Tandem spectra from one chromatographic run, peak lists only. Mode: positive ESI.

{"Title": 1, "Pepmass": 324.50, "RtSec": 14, "mz": [283.052, 257.229, 227.089, 213.910, 207.030, 199.171, 197.927, 189.133, 152.070, 149.023, 114.893, 112.892, 96.949, 69.069], "intensity": [244, 378, 326, 263, 445, 434, 999, 396, 246, 266, 272, 772, 393, 424]}

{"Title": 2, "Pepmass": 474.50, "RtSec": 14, "mz": [462.149, 447.127, 446.124, 445.118, 429.090, 369.121, 343.024, 342.021, 341.021, 295.106, 281.053, 221.085, 207.035, 147.067], "intensity": [156, 241, 230, 554, 379, 342, 331, 370, 999, 230, 329, 457, 355, 418]}

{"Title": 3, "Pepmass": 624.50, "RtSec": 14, "mz": [613.185, 612.193, 611.182, 610.187, 400.992, 357.076, 356.075, 355.071, 281.056, 267.004, 260.764, 221.089, 112.897, 73.047], "intensity": [216, 507, 601, 644, 182, 230, 259, 999, 398, 340, 171, 401, 233, 217]}

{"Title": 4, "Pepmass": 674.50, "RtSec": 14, "mz": [432.078, 431.077, 430.088, 429.095, 355.069, 342.014, 341.029, 338.689, 336.698, 281.050, 264.758, 262.750, 221.088, 112.896], "intensity": [189, 238, 396, 999, 259, 184, 353, 239, 337, 178, 173, 198, 226, 236]}

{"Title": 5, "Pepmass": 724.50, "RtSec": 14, "mz": [722.401, 716.386, 714.226, 712.345, 709.431, 708.350, 706.126, 705.137, 570.494, 560.490, 488.555, 260.758, 114.893, 112.894], "intensity": [382, 304, 304, 420, 303, 378, 453, 302, 272, 673, 314, 554, 340, 999]}

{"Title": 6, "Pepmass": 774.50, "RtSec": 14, "mz": [768.300, 761.216, 760.234, 759.214, 758.217, 710.374, 596.481, 558.485, 338.699, 334.686, 281.052, 260.760, 114.892, 112.896], "intensity": [324, 269, 839, 673, 999, 260, 238, 230, 233, 178, 510, 238, 232, 324]}

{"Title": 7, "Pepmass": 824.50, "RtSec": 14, "mz": [728.464, 708.354, 692.407, 690.359, 678.381, 676.399, 596.419, 472.551, 429.096, 355.069, 336.696, 262.759, 114.893, 112.895], "intensity": [679, 562, 294, 294, 510, 440, 615, 304, 585, 529, 309, 409, 422, 999]}

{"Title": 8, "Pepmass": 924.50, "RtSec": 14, "mz": [921.980, 911.247, 910.242, 907.218, 838.254, 790.320, 782.273, 712.347, 710.329, 708.365, 706.352, 700.382, 689.411, 112.896], "intensity": [999, 535, 578, 461, 293, 285, 568, 270, 809, 337, 336, 335, 402, 706]}

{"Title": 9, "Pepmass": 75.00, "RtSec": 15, "mz": [73.067, 72.086, 69.048, 68.053, 65.041, 61.033, 60.050, 59.051, 58.033, 56.052, 55.055, 53.040, 53.006, 51.025], "intensity": [27, 41, 268, 37, 56, 162, 92, 999, 32, 26, 59, 40, 142, 52]}

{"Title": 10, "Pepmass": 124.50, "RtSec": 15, "mz": [118.086, 109.010, 91.054, 81.070, 79.052, 77.039, 73.064, 69.069, 65.039, 61.030, 59.073, 59.049, 58.065, 55.055], "intensity": [945, 282, 340, 197, 205, 530, 231, 215, 716, 206, 235, 894, 999, 267]}

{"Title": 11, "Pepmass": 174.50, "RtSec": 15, "mz": [161.099, 153.132, 149.025, 131.085, 107.086, 105.072, 98.962, 97.968, 93.068, 91.054, 84.960, 79.055, 77.040, 65.039], "intensity": [350, 459, 999, 326, 503, 370, 339, 453, 386, 381, 430, 338, 468, 391]}

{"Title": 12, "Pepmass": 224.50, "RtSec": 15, "mz": [220.179, 219.176, 206.164, 205.159, 203.143, 177.129, 165.054, 159.067, 149.024, 129.069, 111.116, 93.069, 69.070, 57.069], "intensity": [497, 382, 224, 999, 204, 168, 197, 183, 711, 219, 190, 245, 204, 179]}

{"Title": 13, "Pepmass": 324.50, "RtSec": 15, "mz": [321.898, 317.112, 301.195, 279.090, 270.281, 223.065, 212.848, 207.031, 197.926, 114.892, 112.895, 111.113, 98.986, 96.950], "intensity": [215, 534, 314, 200, 197, 403, 218, 387, 999, 613, 449, 158, 360, 163]}

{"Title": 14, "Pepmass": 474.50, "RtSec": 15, "mz": [447.121, 446.122, 445.121, 431.090, 430.091, 429.092, 369.125, 342.015, 341.020, 295.106, 281.050, 221.085, 207.031, 147.065], "intensity": [391, 557, 999, 222, 261, 593, 310, 196, 616, 306, 216, 351, 202, 206]}

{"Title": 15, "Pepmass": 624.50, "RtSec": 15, "mz": [615.204, 613.181, 612.184, 611.186, 610.184, 415.049, 358.074, 357.073, 356.071, 355.070, 336.691, 281.056, 221.087, 112.897], "intensity": [109, 310, 699, 813, 999, 136, 92, 183, 153, 699, 126, 129, 230, 99]}

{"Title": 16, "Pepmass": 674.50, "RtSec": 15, "mz": [524.517, 484.551, 431.083, 430.090, 429.092, 355.077, 343.011, 342.019, 341.024, 336.691, 295.100, 221.081, 114.890, 112.893], "intensity": [305, 440, 501, 292, 863, 502, 245, 337, 999, 552, 200, 235, 259, 434]}

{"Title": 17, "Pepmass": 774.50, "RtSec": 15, "mz": [762.214, 761.222, 760.221, 759.221, 758.218, 708.354, 662.416, 503.110, 429.095, 341.035, 334.695, 281.047, 114.891, 112.893], "intensity": [383, 254, 786, 914, 999, 431, 197, 309, 253, 198, 240, 308, 199, 328]}

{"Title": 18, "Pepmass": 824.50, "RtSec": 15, "mz": [822.278, 668.409, 484.556, 474.556, 470.560, 356.070, 355.069, 340.685, 334.698, 295.101, 264.758, 262.757, 114.894, 112.898], "intensity": [362, 245, 525, 275, 205, 360, 239, 175, 231, 217, 363, 257, 324, 999]}

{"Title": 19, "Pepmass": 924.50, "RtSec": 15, "mz": [918.197, 908.268, 906.313, 906.252, 840.247, 784.281, 768.346, 766.359, 712.347, 710.350, 708.328, 694.415, 636.391, 112.895], "intensity": [230, 999, 229, 346, 333, 427, 632, 280, 338, 306, 510, 467, 256, 407]}

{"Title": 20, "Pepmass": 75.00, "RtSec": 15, "mz": [69.047, 68.053, 67.052, 65.041, 64.000, 61.032, 60.054, 59.051, 58.031, 55.056, 53.040, 53.005, 51.026, 50.018], "intensity": [302, 30, 40, 59, 26, 98, 91, 999, 32, 112, 59, 154, 55, 29]}

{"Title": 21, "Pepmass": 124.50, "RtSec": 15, "mz": [121.029, 119.086, 118.087, 115.060, 108.082, 91.056, 79.053, 77.038, 73.064, 65.039, 59.049, 58.066, 55.054, 51.023], "intensity": [296, 181, 999, 197, 161, 291, 272, 450, 421, 488, 895, 833, 169, 168]}

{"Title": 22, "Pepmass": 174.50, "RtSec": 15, "mz": [170.099, 163.038, 161.095, 149.023, 135.110, 128.062, 127.055, 117.059, 93.064, 91.052, 84.959, 77.037, 73.063, 55.054], "intensity": [331, 259, 265, 999, 221, 424, 250, 289, 239, 254, 258, 212, 200, 254]}

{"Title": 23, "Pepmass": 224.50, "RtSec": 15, "mz": [220.181, 219.172, 217.178, 217.108, 214.089, 205.157, 165.055, 159.063, 158.025, 149.023, 129.126, 129.068, 111.116, 91.053], "intensity": [581, 639, 481, 222, 355, 904, 261, 484, 259, 999, 222, 244, 480, 326]}

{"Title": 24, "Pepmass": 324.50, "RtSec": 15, "mz": [321.907, 317.119, 315.239, 313.216, 207.039, 199.168, 197.927, 175.122, 173.134, 149.138, 135.085, 114.893, 112.896, 111.117], "intensity": [271, 789, 369, 309, 300, 345, 999, 275, 304, 256, 242, 401, 791, 246]}

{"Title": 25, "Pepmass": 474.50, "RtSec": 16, "mz": [446.123, 429.087, 369.131, 343.011, 342.017, 341.017, 324.988, 281.049, 221.082, 207.033, 148.065, 147.061, 112.894, 73.046], "intensity": [250, 204, 190, 312, 257, 999, 268, 291, 443, 468, 206, 523, 340, 450]}

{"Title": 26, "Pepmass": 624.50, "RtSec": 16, "mz": [613.180, 612.182, 611.184, 610.185, 416.055, 400.984, 357.067, 356.077, 355.071, 326.976, 281.052, 266.999, 221.087, 112.895], "intensity": [147, 509, 633, 999, 73, 69, 106, 165, 604, 65, 136, 62, 150, 77]}

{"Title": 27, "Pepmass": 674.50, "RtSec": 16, "mz": [526.529, 431.089, 430.098, 429.092, 357.070, 355.070, 342.035, 341.022, 262.753, 260.766, 207.035, 147.066, 114.894, 112.897], "intensity": [157, 411, 268, 999, 292, 487, 174, 507, 166, 194, 186, 156, 231, 348]}

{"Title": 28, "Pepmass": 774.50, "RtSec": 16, "mz": [762.203, 761.228, 760.222, 759.216, 758.224, 716.367, 712.326, 562.489, 503.097, 470.576, 415.032, 281.051, 262.766, 112.896], "intensity": [192, 480, 539, 689, 999, 296, 295, 214, 296, 150, 169, 187, 203, 356]}

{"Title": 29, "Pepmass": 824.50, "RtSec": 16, "mz": [806.292, 730.409, 660.419, 634.398, 630.432, 356.079, 355.073, 334.691, 281.054, 270.796, 262.770, 260.770, 114.893, 112.896], "intensity": [129, 492, 468, 229, 457, 343, 688, 167, 155, 300, 259, 222, 344, 999]}

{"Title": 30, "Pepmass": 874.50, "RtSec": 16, "mz": [862.219, 856.278, 826.263, 816.296, 710.362, 708.358, 687.411, 636.411, 630.427, 595.547, 558.494, 544.546, 436.672, 112.896], "intensity": [178, 266, 526, 346, 242, 403, 238, 229, 380, 222, 468, 212, 253, 999]}

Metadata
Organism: Homo sapiens
Mass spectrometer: TripleTOF 5600+
Method: SWATH positive mode
Material: serum
Clinical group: NASH without carcinoma
Project: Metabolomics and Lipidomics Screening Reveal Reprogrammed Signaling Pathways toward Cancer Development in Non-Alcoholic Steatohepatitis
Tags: NASH, HCC, Cancer, Metabolomics
